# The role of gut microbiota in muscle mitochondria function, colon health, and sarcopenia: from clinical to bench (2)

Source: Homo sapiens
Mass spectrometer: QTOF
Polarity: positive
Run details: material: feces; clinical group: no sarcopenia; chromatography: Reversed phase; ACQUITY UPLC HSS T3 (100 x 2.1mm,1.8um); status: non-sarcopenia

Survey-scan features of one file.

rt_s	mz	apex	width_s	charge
266	302.986	5.3e2	3	-
266	1048.643	4.5e2	2	-
266	323.184	3.4e2	4	-
266	309.166	3.3e2	6	-
266	307.151	3.2e2	9	-
266	197.152	3.4e2	3	-
266	365.193	2.7e2	3	-
267	175.028	3.4e2	14	-
267	127.076	3.1e2	4	-
267	361.091	7.1e2	4	-
268	658.411	8.2e2	3	2
268	660.888	6.2e2	2	-
269	162.087	6.8e2	4	-
269	560.310	4.6e2	2	-
269	147.098	3.3e2	3	-
269	163.093	1.1e3	4	-
269	135.098	8.1e2	3	-
269	472.293	7.5e2	2	-
269	304.120	7.3e2	4	-
269	495.280	7.0e2	3	-
269	134.091	6.5e2	3	-
269	258.129	5.0e2	2	-
269	133.085	4.5e2	3	-
270	680.425	6.3e2	2	2
270	682.901	5.5e2	2	-
270	282.211	4.9e2	4	-
270	282.138	8.1e2	4	-
270	306.264	4.4e2	2	-
270	146.092	3.5e2	3	-
270	180.081	3.4e2	3	-
270	102.969	3.2e2	16	-
271	338.967	4.4e2	28	-
271	579.844	1.0e3	3	2
271	210.112	6.2e2	9	-
271	277.141	4.6e2	19	-
271	333.181	4.4e2	11	-
271	373.174	4.0e2	6	-
272	271.060	3.7e2	3	-
272	702.437	4.9e2	2	-
272	267.119	3.6e2	4	-
272	595.346	2.5e2	3	-
273	319.153	2.9e2	2	-
273	83.086	2.6e2	4	-
273	323.184	4.1e2	10	-
274	599.379	7.0e2	2	2
274	601.857	5.7e2	2	-
274	113.060	4.5e2	13	-
274	297.168	4.3e2	11	-
274	85.065	3.3e2	6	-
274	159.992	2.9e2	5	-
274	209.118	2.7e2	4	-
274	724.449	4.4e2	2	-
274	337.161	4.3e2	15	-
274	197.153	4.0e2	11	-
274	167.106	3.9e2	5	-
274	123.081	3.7e2	10	-
275	351.191	8.2e2	5	-
275	395.240	7.6e2	3	-
275	95.049	4.1e2	10	-
275	127.075	3.6e2	10	-
275	269.174	3.3e2	8	-
275	251.163	3.1e2	4	-
275	99.044	4.6e2	12	-
275	95.085	4.5e2	13	-
275	79.055	3.5e2	6	-
275	639.300	3.1e2	3	-
276	333.144	6.9e2	2	-
276	355.126	5.7e2	3	-
276	349.175	3.3e2	4	-
276	257.009	6.2e2	3	-
276	621.391	4.8e2	3	-
276	235.028	4.8e2	2	-
276	367.209	4.6e2	11	-
276	307.151	4.4e2	12	-
276	317.150	3.2e2	2	-
276	623.871	3.0e2	2	-
277	607.311	7.7e2	9	-
277	216.033	7.1e2	3	-
277	309.167	4.9e2	12	-
277	224.092	4.9e2	4	-
277	175.006	4.4e2	2	-
277	371.158	3.8e2	3	-
277	301.154	3.2e2	3	-
277	393.224	2.9e2	5	-
277	151.096	1.1e3	4	-
277	224.186	6.7e2	4	-
277	245.115	5.7e2	4	-
277	133.086	5.3e2	4	-
277	197.117	4.4e2	10	-
277	343.163	4.2e2	2	-
277	199.133	3.6e2	11	-
277	179.107	3.4e2	6	-
278	269.136	6.2e2	4	-
278	349.198	4.0e2	14	-
278	325.155	2.7e2	2	-
279	325.199	3.7e2	3	-
279	339.178	3.7e2	8	-
279	109.064	2.8e2	5	-
279	319.129	6.3e2	3	-
279	267.157	4.8e2	11	-
279	332.206	4.2e2	29	-
279	193.122	3.5e2	9	-
280	251.163	3.3e2	4	-
280	130.159	3.1e2	10	-
280	335.160	8.1e2	2	-
280	357.141	7.5e2	3	-
280	310.202	4.9e2	3	-
280	365.193	2.9e2	9	-
281	303.134	1.0e3	3	-
281	141.091	3.2e2	3	-
281	205.060	1.1e3	3	-
281	127.015	5.5e2	2	-
281	589.300	3.7e2	2	-
282	155.047	5.9e2	2	-
283	631.277	3.8e2	3	-
283	267.119	2.4e2	2	-
284	343.165	5.6e2	9	-
284	635.279	3.8e2	3	-
285	341.147	9.0e2	3	-
285	315.137	5.9e2	5	-
287	589.300	5.1e2	10	-
289	107.967	3.1e2	5	-
289	301.118	4.0e2	2	-
290	448.222	4.6e2	9	-
292	307.152	3.0e2	4	-
294	130.159	3.4e2	25	-
294	227.164	3.0e2	2	-
295	351.191	5.6e2	4	-
296	301.155	1.0e3	3	-
296	240.123	7.5e2	3	-
296	232.095	6.4e2	3	-
296	403.162	5.9e2	3	-
296	107.967	3.6e2	27	-
298	255.065	1.0e3	3	-
299	607.311	9.4e2	12	-
299	334.165	4.6e2	2	-
299	336.216	6.1e2	3	-
300	277.141	2.9e2	21	-
301	309.205	7.7e2	49	-
301	235.131	5.6e2	48	-
301	608.313	3.9e2	9	-
301	127.076	3.5e2	8	-
301	223.132	3.4e2	6	-
301	199.133	3.2e2	11	-
301	332.206	3.2e2	6	-
301	293.136	2.9e2	8	-
301	307.151	2.8e2	8	-
301	175.028	2.5e2	4	-
302	297.168	3.2e2	23	-
302	239.164	4.7e2	21	-
303	113.060	4.2e2	37	-
303	195.138	8.6e2	33	-
303	193.122	3.8e2	21	-
303	309.167	3.4e2	36	-
303	381.187	2.8e2	10	-
304	307.189	5.3e2	12	-
304	329.149	4.6e2	2	-
304	342.227	4.4e2	80	-
304	251.125	3.8e2	7	-
304	102.969	3.0e2	16	-
304	283.190	3.2e2	10	-
304	267.120	3.1e2	3	-
305	333.181	9.9e2	3	-
305	591.250	3.8e2	12	-
305	240.988	3.2e2	4	-
306	225.148	6.6e2	39	-
306	253.142	5.5e2	35	-
306	337.162	2.9e2	12	-
306	269.174	2.6e2	3	-
306	211.133	4.1e2	21	-
306	82.998	3.0e2	13	-
309	114.064	1.0e3	3	-
309	146.071	6.0e2	3	-
309	635.164	7.0e2	3	-
309	345.051	6.3e2	3	-
309	242.129	6.1e2	2	-
309	70.056	5.0e2	2	-
310	259.097	1.0e3	3	-
310	163.042	6.5e2	3	-
310	349.176	6.4e2	4	-
310	133.031	4.4e2	2	-
310	347.161	4.8e2	4	-
310	493.387	4.1e2	2	-
311	605.332	4.8e2	2	-
311	265.141	4.3e2	44	-
311	351.119	4.1e2	3	-
311	363.177	2.6e2	3	-
312	242.175	3.5e2	2	-
312	351.214	2.5e2	9	-
312	322.166	6.7e2	2	-
312	347.182	4.6e2	84	-
313	333.180	1.1e3	3	-
313	387.189	5.7e2	2	-
313	279.123	4.1e2	2	-
313	332.206	2.5e2	4	-
313	375.214	4.6e2	2	-
313	261.103	4.4e2	10	-
314	99.044	3.6e2	42	-
314	95.049	3.4e2	8	-
314	321.168	4.0e2	38	-
